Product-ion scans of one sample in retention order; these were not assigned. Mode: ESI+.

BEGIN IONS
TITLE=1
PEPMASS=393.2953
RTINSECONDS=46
197.129 100
169.132 20
198.140 13
393.295 12
177.084 10
136.057 8
100.084 5
178.090 5
113.027 5
182.102 5
391.170 4
146.031 4
195.117 4
END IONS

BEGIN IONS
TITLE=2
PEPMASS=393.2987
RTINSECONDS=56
197.127 100
198.132 17
195.111 16
98.053 12
393.298 11
169.135 10
199.137 6
177.087 6
258.106 5
154.072 5
329.067 5
121.071 5
207.099 4
END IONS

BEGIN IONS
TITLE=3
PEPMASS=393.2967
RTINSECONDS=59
197.132 100
393.298 43
169.129 23
177.092 15
198.129 13
196.118 12
241.073 10
195.118 9
146.077 9
181.080 9
251.082 8
227.140 8
155.007 7
141.141 7
289.110 7
235.096 6
303.119 6
332.116 6
238.063 5
124.118 4
302.079 4
178.086 4
END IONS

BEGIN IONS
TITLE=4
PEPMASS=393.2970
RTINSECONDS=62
197.130 100
124.107 18
154.080 13
178.092 11
169.134 9
207.109 8
261.130 8
347.193 8
177.082 8
336.091 8
281.173 7
227.992 7
120.079 7
100.067 7
198.128 6
123.068 6
330.151 6
98.061 6
267.097 5
141.135 4
END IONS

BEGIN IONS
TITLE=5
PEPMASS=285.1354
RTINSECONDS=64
110.068 100
285.138 45
212.122 28
257.139 18
268.114 14
120.081 13
187.090 7
243.044 7
213.117 6
195.091 5
251.123 5
224.094 5
240.114 5
269.096 5
159.083 4
END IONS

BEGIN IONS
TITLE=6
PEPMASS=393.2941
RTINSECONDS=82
197.128 100
169.134 14
198.131 12
141.140 4
END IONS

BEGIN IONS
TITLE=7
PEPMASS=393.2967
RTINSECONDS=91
211.146 100
393.295 29
177.094 19
183.155 12
178.091 11
267.072 9
207.110 8
218.112 8
253.140 7
295.118 7
155.161 7
154.080 7
197.127 7
244.088 6
258.149 6
329.075 6
139.086 6
281.164 6
209.139 6
317.094 5
136.052 5
283.058 5
285.086 5
319.138 5
195.093 5
243.083 5
363.163 4
191.116 4
367.098 4
END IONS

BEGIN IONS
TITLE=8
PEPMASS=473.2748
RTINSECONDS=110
261.126 100
211.145 81
120.081 24
262.128 18
212.151 11
170.072 7
263.133 6
183.148 6
END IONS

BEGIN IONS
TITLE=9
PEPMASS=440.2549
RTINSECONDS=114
233.127 100
211.145 36
344.193 33
257.137 28
437.239 26
248.128 25
251.140 24
303.127 15
344.698 12
245.127 12
285.107 9
337.200 9
231.113 7
230.092 7
267.097 7
438.229 7
286.107 6
353.207 6
337.706 6
345.188 6
234.128 6
321.153 5
335.699 5
232.097 5
229.081 5
345.688 5
250.109 4
247.103 4
228.080 4
END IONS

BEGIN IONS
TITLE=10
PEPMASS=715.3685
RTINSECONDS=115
331.119 100
313.109 51
303.125 20
295.098 14
332.124 12
285.115 8
314.110 8
296.094 5
END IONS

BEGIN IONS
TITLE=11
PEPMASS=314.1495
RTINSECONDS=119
237.104 100
265.100 64
279.118 37
283.102 22
209.105 19
291.124 16
280.119 15
296.122 13
266.104 13
238.113 12
176.046 11
211.090 11
289.140 11
285.108 11
210.107 10
235.091 10
215.082 10
247.090 9
214.093 9
267.112 9
269.106 9
219.089 9
178.043 8
208.093 8
268.124 8
156.070 8
189.057 8
120.086 8
222.072 8
106.063 8
148.056 8
185.077 7
257.165 7
169.075 7
239.086 7
253.122 7
END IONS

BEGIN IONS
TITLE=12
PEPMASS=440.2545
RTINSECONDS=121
233.129 100
344.196 52
245.131 35
257.138 33
230.086 28
248.131 28
211.151 22
303.125 21
338.198 12
197.130 12
251.142 12
344.695 11
269.155 11
387.170 10
227.120 10
285.110 10
335.209 10
267.110 9
244.079 8
276.099 8
231.091 8
186.067 8
193.133 8
247.093 8
249.104 8
325.143 8
292.109 8
274.159 7
195.083 7
275.106 7
163.101 7
201.091 7
252.151 7
345.195 7
199.061 6
229.073 6
END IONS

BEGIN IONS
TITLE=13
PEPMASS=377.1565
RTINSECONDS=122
216.089 100
345.132 30
217.091 12
346.136 10
377.160 9
257.101 8
END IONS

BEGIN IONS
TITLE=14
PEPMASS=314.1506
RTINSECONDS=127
237.103 100
265.099 97
279.114 59
238.104 19
209.111 19
266.105 14
208.095 10
282.117 10
283.108 9
188.103 8
280.114 8
195.098 8
221.093 8
182.074 7
219.097 7
236.092 7
211.089 7
137.081 7
207.091 7
169.069 6
253.127 6
267.092 6
130.064 6
189.077 5
251.118 5
185.063 5
254.145 5
193.085 5
225.093 5
220.089 5
167.080 5
248.066 4
120.080 4
136.072 4
239.108 4
241.056 4
END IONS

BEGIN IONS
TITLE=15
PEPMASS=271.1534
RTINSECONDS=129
165.088 100
271.152 32
123.060 14
253.100 13
211.075 12
255.108 11
131.069 11
226.104 11
179.096 10
254.108 10
111.067 10
105.068 9
205.056 9
185.084 9
181.071 9
237.109 9
252.094 9
224.108 8
242.119 8
183.095 7
98.071 7
213.075 7
137.068 7
163.091 6
225.088 6
212.112 6
136.055 6
142.058 6
166.073 6
209.118 6
143.084 5
138.080 5
168.058 5
END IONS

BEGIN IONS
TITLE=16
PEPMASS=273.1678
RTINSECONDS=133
273.167 100
123.048 16
214.092 10
138.063 10
255.137 8
256.131 8
240.144 7
198.087 7
154.071 6
131.055 6
202.091 6
225.092 5
226.079 5
211.092 5
229.130 5
196.110 4
213.099 4
227.097 4
187.086 4
END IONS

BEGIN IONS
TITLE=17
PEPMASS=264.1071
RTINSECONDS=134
169.059 100
199.062 80
262.100 49
217.074 42
91.051 41
190.045 41
138.061 38
190.129 34
160.054 33
247.081 32
120.077 31
97.034 30
172.103 28
183.119 27
206.089 27
215.130 27
153.059 27
177.074 25
198.066 25
131.055 25
182.051 25
133.032 24
129.049 24
140.055 23
207.095 23
147.181 22
124.051 21
150.064 21
159.036 21
171.056 21
98.050 20
227.100 20
228.057 20
188.047 20
219.090 20
147.049 19
END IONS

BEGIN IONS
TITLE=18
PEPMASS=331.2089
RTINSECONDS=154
331.209 100
163.073 29
177.088 7
239.127 4
165.089 4
219.114 2
225.104 2
164.067 2
220.085 2
240.100 2
173.116 1
329.196 1
134.093 1
229.052 1
253.119 1
END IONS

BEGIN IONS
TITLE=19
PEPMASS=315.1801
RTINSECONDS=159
163.074 100
177.090 26
164.070 13
121.068 9
109.058 8
157.075 7
175.092 6
209.119 6
165.090 6
270.156 6
158.064 5
185.068 5
228.123 5
156.200 4
END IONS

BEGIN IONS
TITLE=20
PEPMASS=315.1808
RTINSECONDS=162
163.074 100
177.088 31
209.115 11
164.071 8
END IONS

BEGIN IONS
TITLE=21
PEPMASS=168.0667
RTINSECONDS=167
126.055 100
122.057 35
150.053 34
168.064 19
94.061 16
151.053 9
106.022 7
98.044 6
93.059 6
141.025 5
148.021 4
END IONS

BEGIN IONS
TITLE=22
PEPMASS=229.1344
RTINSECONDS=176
122.082 100
229.138 57
107.049 34
123.091 17
121.078 15
133.045 14
135.088 14
181.079 10
216.092 8
227.084 8
209.074 7
213.091 7
103.052 6
180.073 6
108.054 6
188.098 6
187.091 5
170.077 5
205.008 5
139.046 5
154.056 5
186.100 4
115.046 4
157.074 4
167.064 4
END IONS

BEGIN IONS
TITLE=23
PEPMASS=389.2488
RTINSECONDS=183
389.248 100
387.231 67
177.092 43
157.096 12
314.106 11
324.176 11
277.105 10
327.155 9
182.119 9
101.050 9
259.152 9
292.063 9
386.157 9
329.037 8
336.150 8
344.105 8
290.120 8
294.096 8
199.101 7
301.146 7
132.088 7
252.128 7
270.130 7
136.055 7
206.087 7
210.078 7
313.144 7
321.093 7
158.057 6
273.121 6
316.143 6
129.067 6
258.080 5
296.080 5
317.110 5
370.093 5
END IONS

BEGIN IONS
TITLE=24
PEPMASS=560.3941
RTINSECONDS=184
560.395 100
558.379 10
290.161 2
339.912 1
207.098 1
258.127 1
323.064 1
349.127 1
163.077 1
110.065 1
160.079 1
299.116 1
243.078 1
318.118 1
539.194 1
256.108 1
351.080 1
294.137 1
182.046 1
275.130 1
282.127 1
165.111 1
371.184 1
187.051 1
283.118 1
347.218 1
367.178 1
557.538 1
214.080 1
267.143 1
274.133 1
394.291 1
END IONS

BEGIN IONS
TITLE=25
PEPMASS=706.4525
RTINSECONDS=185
706.454 100
704.445 10
335.148 6
262.111 6
295.124 5
411.200 5
346.995 4
166.060 4
433.112 4
422.111 3
444.068 3
297.092 3
383.172 3
98.090 3
296.158 3
120.086 3
353.163 3
363.182 3
395.220 3
573.165 3
331.099 3
END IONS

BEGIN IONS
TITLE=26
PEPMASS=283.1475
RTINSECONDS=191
177.090 100
265.098 52
222.081 31
185.070 27
223.083 23
206.080 21
247.089 18
211.094 16
193.068 13
167.063 13
224.101 11
178.080 10
237.097 10
169.078 9
207.095 8
239.128 8
266.099 8
196.089 8
195.102 7
219.089 7
151.077 6
168.066 6
107.048 6
183.056 6
94.036 6
96.045 6
148.064 6
213.059 6
221.077 5
184.059 5
253.139 5
182.062 5
186.084 5
180.095 5
123.064 4
220.169 4
END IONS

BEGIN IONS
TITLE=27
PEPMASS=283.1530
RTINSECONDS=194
177.092 100
265.099 60
222.077 55
223.090 28
211.088 25
185.070 18
167.065 18
206.087 17
237.097 15
235.089 13
169.080 11
224.091 11
236.100 11
208.092 11
247.086 10
178.088 10
207.095 9
195.093 9
196.100 9
266.105 8
213.068 8
168.069 8
219.090 7
96.055 7
123.077 7
193.081 6
183.062 6
121.062 6
105.067 5
140.040 5
150.087 5
239.119 5
248.096 5
94.040 5
136.057 5
163.074 5
END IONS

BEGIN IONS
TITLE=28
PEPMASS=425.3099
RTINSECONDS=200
177.091 100
178.092 65
207.098 24
208.101 19
283.146 16
254.151 12
96.047 9
179.094 9
367.185 7
184.094 7
193.116 6
273.161 6
331.204 6
209.116 6
237.089 5
139.121 5
211.137 5
311.146 5
225.107 5
247.075 5
191.104 5
409.213 5
198.095 5
253.144 5
331.097 4
235.160 4
284.153 4
END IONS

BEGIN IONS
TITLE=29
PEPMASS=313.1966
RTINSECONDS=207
313.200 100
185.075 15
271.153 12
213.065 8
268.111 8
167.058 7
298.050 6
214.065 5
168.086 5
216.075 4
264.084 3
228.060 3
281.125 3
194.062 3
272.151 3
293.214 3
186.072 3
297.097 3
195.049 2
123.070 2
275.181 2
211.091 2
294.186 2
225.108 2
270.114 2
199.049 2
END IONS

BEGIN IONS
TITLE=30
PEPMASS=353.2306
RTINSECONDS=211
353.231 100
351.200 20
247.089 12
229.076 6
333.181 5
227.083 3
269.113 3
248.103 3
211.064 3
257.081 3
212.069 3
228.081 2
181.071 2
335.229 2
276.091 2
192.112 2
218.075 2
287.124 2
334.184 2
209.068 2
231.086 2
130.064 2
139.091 2
195.071 2
243.094 2
225.098 2
224.090 2
309.117 2
201.099 2
217.079 2
235.096 2
335.155 2
142.970 2
326.133 2
124.043 1
270.123 1
END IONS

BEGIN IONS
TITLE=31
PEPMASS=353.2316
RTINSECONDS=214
353.231 100
351.200 16
247.088 12
211.066 6
333.177 6
163.076 5
248.095 5
251.090 4
287.117 4
229.081 3
270.113 3
177.100 3
129.063 3
230.079 3
277.137 3
269.106 3
277.232 3
217.068 3
161.123 3
196.084 3
215.135 3
225.086 3
264.141 3
337.195 3
125.087 2
215.054 2
294.118 2
97.072 2
334.176 2
124.060 2
138.010 2
192.127 2
237.129 2
239.088 2
243.070 2
252.096 2
END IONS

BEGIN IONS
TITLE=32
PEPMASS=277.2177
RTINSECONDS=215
205.078 100
233.072 48
251.085 16
206.081 7
END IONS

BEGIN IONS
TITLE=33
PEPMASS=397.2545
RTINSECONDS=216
397.256 100
395.240 25
336.150 6
235.096 6
239.125 6
211.147 6
294.139 5
394.306 5
382.167 5
158.093 5
225.114 5
293.079 5
185.074 4
383.285 4
287.111 4
271.114 4
351.193 4
259.105 4
369.186 4
98.089 4
195.069 4
326.186 4
363.198 4
109.100 3
286.062 3
209.103 3
257.068 3
163.079 3
338.168 3
349.124 3
188.108 3
250.075 3
289.136 3
335.176 3
END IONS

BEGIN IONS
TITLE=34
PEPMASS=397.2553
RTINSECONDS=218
98.092 100
395.243 92
157.103 54
307.107 40
260.139 39
166.157 34
237.110 34
360.194 33
365.219 31
281.081 31
135.118 28
337.355 28
369.126 28
303.139 27
351.179 27
183.088 26
129.073 25
164.142 25
211.171 25
182.097 24
210.190 24
220.075 24
305.157 22
271.155 21
109.094 21
204.064 21
227.201 21
193.085 20
284.172 20
229.131 19
END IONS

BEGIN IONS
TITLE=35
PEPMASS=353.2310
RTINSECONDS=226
353.231 100
247.082 18
351.194 8
229.076 8
333.181 5
211.067 5
235.084 3
275.090 3
259.089 3
269.112 3
276.090 3
93.067 3
91.046 2
181.063 2
334.190 2
258.080 2
240.074 2
215.075 2
233.060 2
257.072 2
163.072 2
335.210 2
231.091 2
95.086 2
223.107 2
268.103 2
278.098 2
319.237 2
241.058 2
261.105 2
277.097 2
322.143 2
336.207 2
337.215 2
206.089 2
243.076 1
END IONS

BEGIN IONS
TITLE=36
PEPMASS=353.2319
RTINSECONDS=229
353.230 100
247.085 11
351.197 7
211.066 5
229.077 4
257.078 3
248.087 3
276.093 2
230.075 2
291.161 2
275.068 2
109.106 2
243.093 2
258.077 2
245.112 1
181.056 1
197.100 1
270.110 1
275.192 1
277.218 1
97.094 1
240.071 1
277.081 1
234.102 1
265.085 1
283.105 1
333.187 1
259.092 1
131.085 1
215.135 1
194.019 1
93.067 1
151.076 1
193.100 1
268.155 1
200.058 1
END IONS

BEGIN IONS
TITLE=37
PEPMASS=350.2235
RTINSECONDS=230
247.088 100
193.098 79
229.078 71
109.103 45
348.230 36
211.065 35
173.116 28
257.072 25
125.097 25
177.082 25
275.079 25
226.108 17
277.109 17
276.087 17
248.095 15
277.218 15
331.196 15
241.086 14
261.104 14
199.141 13
217.080 13
315.140 13
163.069 13
110.101 12
111.081 12
267.097 12
325.680 12
139.059 12
255.108 12
335.219 12
230.080 12
258.085 12
269.128 12
219.180 11
320.155 11
144.036 11
END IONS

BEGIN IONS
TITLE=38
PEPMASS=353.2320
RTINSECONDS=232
353.230 100
351.217 9
193.089 9
239.132 6
333.183 5
213.077 5
220.075 5
241.111 5
157.069 5
287.123 5
309.171 5
177.097 4
248.094 4
257.079 4
222.046 4
276.086 4
283.095 4
121.034 4
315.852 4
123.110 3
149.094 3
229.128 3
194.047 3
199.048 3
209.071 3
341.156 3
144.055 3
164.098 3
259.132 3
271.113 3
160.090 3
161.093 3
171.080 3
181.033 3
317.120 3
325.081 3
END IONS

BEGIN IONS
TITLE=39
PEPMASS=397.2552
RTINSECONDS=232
397.253 100
395.240 11
185.068 9
394.295 7
107.083 6
239.151 5
321.267 5
387.210 4
148.075 4
231.102 4
394.199 4
206.166 4
214.078 4
353.158 4
223.124 3
166.097 3
98.089 3
241.100 3
302.202 3
211.073 3
END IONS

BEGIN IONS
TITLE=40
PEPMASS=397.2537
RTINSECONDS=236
397.252 100
394.308 17
395.282 15
163.073 11
379.268 11
229.091 9
111.067 8
274.172 7
323.199 7
238.088 7
98.102 7
239.091 6
261.094 6
293.128 6
214.064 6
END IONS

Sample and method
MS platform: micrOTOF-Q II
Sample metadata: run type: medium control
Data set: Marine Actinos including LomC and Lym standards
Tags: marine actinomycetes, antibiotics, microbial coculture
